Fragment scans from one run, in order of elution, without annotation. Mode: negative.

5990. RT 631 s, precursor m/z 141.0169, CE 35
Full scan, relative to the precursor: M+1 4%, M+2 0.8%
	59.0136;100

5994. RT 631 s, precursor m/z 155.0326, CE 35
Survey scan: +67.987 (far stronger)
	59.0136;100
	73.0292;17

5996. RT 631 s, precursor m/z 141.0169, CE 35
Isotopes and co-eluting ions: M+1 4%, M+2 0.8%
	59.0136;99
	60.0169;100

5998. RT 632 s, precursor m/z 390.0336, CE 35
	59.0136;100
	60.0169;31
	61.0178;19
	61.9880;15
	141.0166;90
	142.0199;64
	143.0208;59
	143.9911;13
	144.0240;33
	316.8346;5

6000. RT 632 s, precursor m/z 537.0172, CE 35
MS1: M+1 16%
	127.0010;84
	128.0043;22
	141.0166;100
	142.0200;35
	209.0040;16
	223.0198;10
	224.0231;7
	291.0072;13
	292.0106;10
	306.0262;8

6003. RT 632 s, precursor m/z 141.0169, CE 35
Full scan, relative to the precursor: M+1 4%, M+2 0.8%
	59.0135;98
	60.0169;14
	61.0178;100

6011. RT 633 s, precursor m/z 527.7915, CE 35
	82.9158;11
	116.9721;100
	122.0502;9
	141.0161;12
	242.8576;12
	248.1144;11
	280.9788;18
	289.1516;10
	350.0457;10
	368.3632;10

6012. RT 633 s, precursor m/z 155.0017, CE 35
	59.0135;100
	73.0292;10

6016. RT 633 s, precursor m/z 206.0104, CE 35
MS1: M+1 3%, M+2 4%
	79.9571;51
	124.0071;100
	124.1216;8

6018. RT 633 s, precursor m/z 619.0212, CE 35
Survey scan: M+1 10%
	127.0008;64
	141.0165;100
	209.0037;10
	223.0195;11
	291.0070;24
	305.0227;16
	373.0096;9
	387.0251;4

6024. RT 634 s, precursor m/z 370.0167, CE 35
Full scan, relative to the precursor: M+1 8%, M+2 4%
	59.0136;4
	79.9571;3
	124.0071;100
	124.1216;4
	206.0101;13

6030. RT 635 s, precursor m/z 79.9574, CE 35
	44.6603;4
	47.1747;4
	47.6326;4
	47.9906;4
	53.5432;5
	55.9276;4
	62.1793;4
	74.7110;4
	79.9571;100

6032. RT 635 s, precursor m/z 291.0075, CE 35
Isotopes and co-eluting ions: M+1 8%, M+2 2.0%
	59.0136;100
	127.0009;74
	141.0166;35

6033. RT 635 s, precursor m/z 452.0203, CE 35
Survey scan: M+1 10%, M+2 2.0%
	59.0135;5
	124.0070;100
	124.1215;3
	141.0166;7
	206.0100;41
	206.1246;2

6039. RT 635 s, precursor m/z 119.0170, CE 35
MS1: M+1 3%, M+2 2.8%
	59.0136;100

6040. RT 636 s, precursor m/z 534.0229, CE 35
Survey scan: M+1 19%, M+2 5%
	124.0071;100
	124.1216;4
	141.0166;14
	206.0101;55
	206.1246;6
	288.0134;7
	370.0163;2

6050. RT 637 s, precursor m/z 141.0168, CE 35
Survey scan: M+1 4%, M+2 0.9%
	59.0136;100

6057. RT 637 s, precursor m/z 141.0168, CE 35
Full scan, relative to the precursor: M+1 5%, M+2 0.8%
	59.0136;96
	60.0169;100

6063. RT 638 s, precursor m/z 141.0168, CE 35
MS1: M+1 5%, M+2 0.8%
	59.0135;100
	60.0169;9
	61.0178;96

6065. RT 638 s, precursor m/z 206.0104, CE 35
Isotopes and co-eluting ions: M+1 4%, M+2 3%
	41.9982;3
	59.0136;15
	79.9571;48
	124.0070;100
	124.1216;55

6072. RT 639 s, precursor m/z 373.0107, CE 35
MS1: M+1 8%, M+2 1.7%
	59.0136;71
	91.0218;4
	112.9855;2
	127.0009;100
	141.0166;77
	209.0036;3

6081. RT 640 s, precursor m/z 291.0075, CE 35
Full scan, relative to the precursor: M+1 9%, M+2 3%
	59.0135;100
	127.0009;74
	141.0166;35

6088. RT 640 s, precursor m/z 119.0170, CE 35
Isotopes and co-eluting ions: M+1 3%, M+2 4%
	59.0135;100

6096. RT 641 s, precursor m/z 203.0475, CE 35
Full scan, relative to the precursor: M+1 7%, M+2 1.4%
	77.0544;100
	102.0273;7
	121.0441;77

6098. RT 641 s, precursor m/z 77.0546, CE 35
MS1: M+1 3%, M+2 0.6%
	59.0135;93
	77.0543;100

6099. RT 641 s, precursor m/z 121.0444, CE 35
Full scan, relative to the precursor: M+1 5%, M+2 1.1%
	77.0544;35
	78.0577;100
	103.0307;6

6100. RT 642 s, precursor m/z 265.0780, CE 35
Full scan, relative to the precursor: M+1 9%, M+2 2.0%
	77.0544;45
	102.0273;5
	121.0441;100

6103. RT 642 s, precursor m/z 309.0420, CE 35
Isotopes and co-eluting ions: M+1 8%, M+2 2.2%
	77.0543;7
	141.0134;4
	143.0259;100
	240.0477;4
	307.0289;2
	309.0415;11

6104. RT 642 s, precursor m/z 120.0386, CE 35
	59.0136;100
	60.0169;99
	76.0481;42
	120.0378;5

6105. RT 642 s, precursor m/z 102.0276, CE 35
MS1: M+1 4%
	41.9982;100
	59.0136;7
	102.0274;2

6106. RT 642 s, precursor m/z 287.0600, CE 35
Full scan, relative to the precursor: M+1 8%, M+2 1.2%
	59.0136;3
	77.0543;37
	102.0273;4
	121.0441;100
	143.0260;4

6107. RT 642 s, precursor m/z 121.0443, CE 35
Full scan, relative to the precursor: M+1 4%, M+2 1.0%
	77.0544;100
	78.0577;9
	79.0586;97
	102.0271;2
	104.0316;5

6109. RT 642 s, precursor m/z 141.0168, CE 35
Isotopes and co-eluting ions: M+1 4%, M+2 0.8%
	59.0136;100

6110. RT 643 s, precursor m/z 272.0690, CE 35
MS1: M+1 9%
	77.0544;43
	102.0273;5
	121.0441;100
	128.0350;9

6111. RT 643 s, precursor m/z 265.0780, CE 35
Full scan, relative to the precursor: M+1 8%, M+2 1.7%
	77.0543;53
	78.0577;31
	102.0272;5
	103.0306;4
	121.0441;99
	122.0474;100

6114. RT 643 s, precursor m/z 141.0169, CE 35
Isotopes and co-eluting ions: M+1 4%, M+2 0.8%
	59.0136;100
	60.0169;100

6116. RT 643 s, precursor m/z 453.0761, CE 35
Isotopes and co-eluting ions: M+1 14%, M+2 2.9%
	77.0543;21
	102.0273;3
	121.0441;100
	143.0260;4
	309.0417;5

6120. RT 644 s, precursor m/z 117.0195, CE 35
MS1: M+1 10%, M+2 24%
	59.0136;100

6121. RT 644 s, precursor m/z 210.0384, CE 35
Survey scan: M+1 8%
	59.0137;2
	105.9357;7
	128.0350;100

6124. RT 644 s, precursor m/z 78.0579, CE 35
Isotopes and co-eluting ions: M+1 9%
	53.3910;25
	55.9245;24
	56.9618;22
	60.0170;68
	60.7331;25
	68.4765;24
	72.6153;25
	78.0577;100

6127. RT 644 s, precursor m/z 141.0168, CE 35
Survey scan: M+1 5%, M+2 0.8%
	44.9979;7
	59.0136;100
	60.0169;9
	61.0178;88
	77.0544;3

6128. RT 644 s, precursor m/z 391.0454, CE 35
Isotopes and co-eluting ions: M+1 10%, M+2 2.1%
	77.0543;3
	143.0260;100
	144.0296;5
	145.0303;3
	240.0478;14
	283.0619;4
	307.0291;10
	309.0211;4
	309.0416;89
	310.0450;3

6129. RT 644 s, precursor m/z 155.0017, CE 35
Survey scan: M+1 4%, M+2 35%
	59.0136;100

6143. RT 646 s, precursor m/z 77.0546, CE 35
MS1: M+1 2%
	59.0136;100
	77.0544;7

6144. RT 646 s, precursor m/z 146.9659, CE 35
	61.9881;100

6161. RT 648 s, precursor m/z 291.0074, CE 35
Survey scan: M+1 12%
	59.0136;100
	61.9882;3
	68.9955;4
	112.9855;3
	127.0009;67
	141.0166;32
	181.8378;2
	191.1568;2
	204.0856;2
	288.7985;2

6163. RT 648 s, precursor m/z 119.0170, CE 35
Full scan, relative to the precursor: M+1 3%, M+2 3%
	59.0136;100

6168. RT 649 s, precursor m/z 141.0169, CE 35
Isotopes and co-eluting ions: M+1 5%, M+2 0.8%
	59.0136;100

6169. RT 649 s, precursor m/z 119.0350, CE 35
	59.0135;100

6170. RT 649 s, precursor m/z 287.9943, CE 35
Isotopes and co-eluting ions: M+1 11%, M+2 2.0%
	59.0136;100
	143.9518;4

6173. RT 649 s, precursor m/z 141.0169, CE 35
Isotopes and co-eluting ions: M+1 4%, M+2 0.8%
	41.9982;3
	59.0136;99
	60.0169;100

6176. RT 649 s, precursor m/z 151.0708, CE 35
	86.0512;37
	88.0668;100
	106.0774;63
	151.0707;11

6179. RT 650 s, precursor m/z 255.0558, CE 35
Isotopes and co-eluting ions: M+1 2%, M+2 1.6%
	104.0617;4
	106.0773;11
	146.0699;19
	154.9471;4
	173.0524;100

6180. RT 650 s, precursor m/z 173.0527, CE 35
	59.0135;4
	68.9955;3
	76.9698;26
	94.9804;5
	104.0617;44
	106.0773;48
	144.0542;5
	146.0698;65
	154.9470;69
	173.0523;100

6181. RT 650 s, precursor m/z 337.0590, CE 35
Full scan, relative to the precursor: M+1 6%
	121.0441;3
	146.0698;8
	173.0524;100
	255.0557;12

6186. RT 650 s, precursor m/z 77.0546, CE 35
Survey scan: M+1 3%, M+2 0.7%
	59.0136;100
	77.0543;68

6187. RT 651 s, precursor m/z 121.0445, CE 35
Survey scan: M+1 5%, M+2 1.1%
	77.0544;35
	78.0577;100
	103.0307;5

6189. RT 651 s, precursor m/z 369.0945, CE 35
	106.0773;4
	146.0697;11
	173.0522;100
	369.0938;10

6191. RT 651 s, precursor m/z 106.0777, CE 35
	44.9979;35
	45.9931;19
	46.0012;18
	54.9651;1
	59.0135;4
	60.0169;7
	74.9868;2
	86.0511;2
	88.0666;2
	106.0773;100

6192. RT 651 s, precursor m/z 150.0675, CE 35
	85.0478;36
	86.0512;9
	87.0634;100
	88.0668;26
	105.0740;69
	106.0773;16
	150.0672;12

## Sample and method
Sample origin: Homo sapiens
MS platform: Thermo Orbitrap Fusion Lumos Tribrid
Preparation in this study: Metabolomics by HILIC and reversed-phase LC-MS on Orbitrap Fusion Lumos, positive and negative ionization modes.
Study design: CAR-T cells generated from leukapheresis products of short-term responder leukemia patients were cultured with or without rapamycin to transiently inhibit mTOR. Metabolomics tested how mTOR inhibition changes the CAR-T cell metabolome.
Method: HILIC negative mode
Treatment: rapamycin (mTOR inhibitor)
Material: CAR-T cells
Health: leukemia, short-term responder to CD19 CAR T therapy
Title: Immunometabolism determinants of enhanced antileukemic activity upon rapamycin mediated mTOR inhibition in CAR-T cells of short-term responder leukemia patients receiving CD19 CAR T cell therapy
